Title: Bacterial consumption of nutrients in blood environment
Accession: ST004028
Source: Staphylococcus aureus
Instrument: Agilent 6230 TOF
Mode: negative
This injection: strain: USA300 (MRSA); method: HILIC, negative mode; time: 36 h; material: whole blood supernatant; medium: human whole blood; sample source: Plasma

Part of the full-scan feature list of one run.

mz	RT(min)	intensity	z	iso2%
412.128	1.26	7.2e3	-	-
521.197	1.26	7.1e3	-	-
327.087	1.28	3.2e4	-	-
356.144	1.28	2.6e4	-	-
230.970	1.28	2.3e4	-	-
447.200	1.28	2.3e4	-	-
198.027	1.28	2.0e4	-	-
277.092	1.28	1.7e4	-	-
299.085	1.28	1.6e4	-	-
503.220	1.28	1.5e4	-	-
200.962	1.28	1.4e4	-	-
198.960	1.28	1.3e4	-	-
423.142	1.28	1.2e4	-	-
462.128	1.28	9.9e3	-	-
328.079	1.28	7.0e3	-	-
735.454	1.28	6.7e3	-	-
999.922	1.30	2.7e4	-	-
1001.919	1.30	2.6e4	-	-
422.112	1.30	2.4e4	-	-
1055.896	1.30	1.6e4	-	-
362.139	1.30	1.5e4	-	-
194.934	1.30	8.7e3	-	-
1038.003	1.30	8.1e3	-	-
160.058	1.31	3.0e4	-	-
132.029	1.31	3.0e4	-	-
112.038	1.31	2.9e4	-	-
433.226	1.31	2.3e4	-	-
301.061	1.31	1.2e4	-	-
118.997	1.31	1.1e4	-	-
593.476	1.33	2.4e4	-	-
327.180	1.33	1.9e4	-	-
108.901	1.33	1.4e4	-	-
960.005	1.35	1.6e4	-	-
945.042	1.36	3.3e4	-	-
873.030	1.36	3.3e4	-	-
883.032	1.36	3.3e4	-	-
949.041	1.36	3.2e4	-	-
919.035	1.36	3.2e4	-	-
995.043	1.36	3.2e4	-	-
889.029	1.36	3.2e4	-	-
955.037	1.36	3.2e4	-	-
971.039	1.36	3.2e4	-	-
915.034	1.36	3.2e4	-	-
935.036	1.36	3.2e4	-	-
1029.046	1.36	3.2e4	-	-
939.035	1.36	3.2e4	-	-
929.036	1.36	3.1e4	-	-
1017.043	1.36	3.1e4	-	-
901.033	1.36	3.1e4	-	-
963.041	1.36	3.1e4	-	-
941.035	1.36	3.1e4	-	-
468.137	1.36	3.1e4	-	-
991.041	1.36	3.1e4	-	-
891.031	1.36	3.1e4	-	-
943.036	1.36	3.1e4	-	-
875.030	1.36	3.1e4	-	-
893.031	1.36	3.1e4	-	-
969.039	1.36	3.1e4	-	-
881.033	1.36	3.1e4	-	-
921.038	1.36	3.0e4	-	-
979.042	1.36	3.0e4	-	-
981.042	1.36	3.0e4	-	-
895.032	1.36	3.0e4	-	-
1001.042	1.36	3.0e4	-	-
1023.047	1.36	3.0e4	-	-
917.039	1.36	3.0e4	-	-
1031.048	1.36	3.0e4	-	-
953.037	1.36	3.0e4	-	-
1005.042	1.36	3.0e4	-	-
931.037	1.36	3.0e4	-	-
897.031	1.36	3.0e4	-	-
961.038	1.36	3.0e4	-	-
867.031	1.36	3.0e4	-	-
947.037	1.36	3.0e4	-	-
845.029	1.36	2.9e4	-	-
937.036	1.36	2.9e4	-	-
951.039	1.36	2.9e4	-	-
907.034	1.36	2.9e4	-	-
885.032	1.36	2.9e4	-	-
879.032	1.36	2.9e4	-	-
1019.041	1.36	2.9e4	-	-
997.043	1.36	2.9e4	-	-
1047.049	1.36	2.9e4	-	-
909.033	1.36	2.9e4	-	-
999.041	1.36	2.9e4	-	-
853.030	1.36	2.9e4	-	-
899.035	1.36	2.9e4	-	-
973.041	1.36	2.9e4	-	-
817.027	1.36	2.9e4	-	-
985.040	1.36	2.9e4	-	-
871.030	1.36	2.9e4	-	-
913.034	1.36	2.9e4	-	-
887.031	1.36	2.9e4	-	-
1033.045	1.36	2.9e4	-	-
849.031	1.36	2.9e4	-	-
989.041	1.36	2.9e4	-	-
843.026	1.36	2.8e4	-	-
993.041	1.36	2.8e4	-	-
925.034	1.36	2.8e4	-	-
1011.047	1.36	2.8e4	-	-
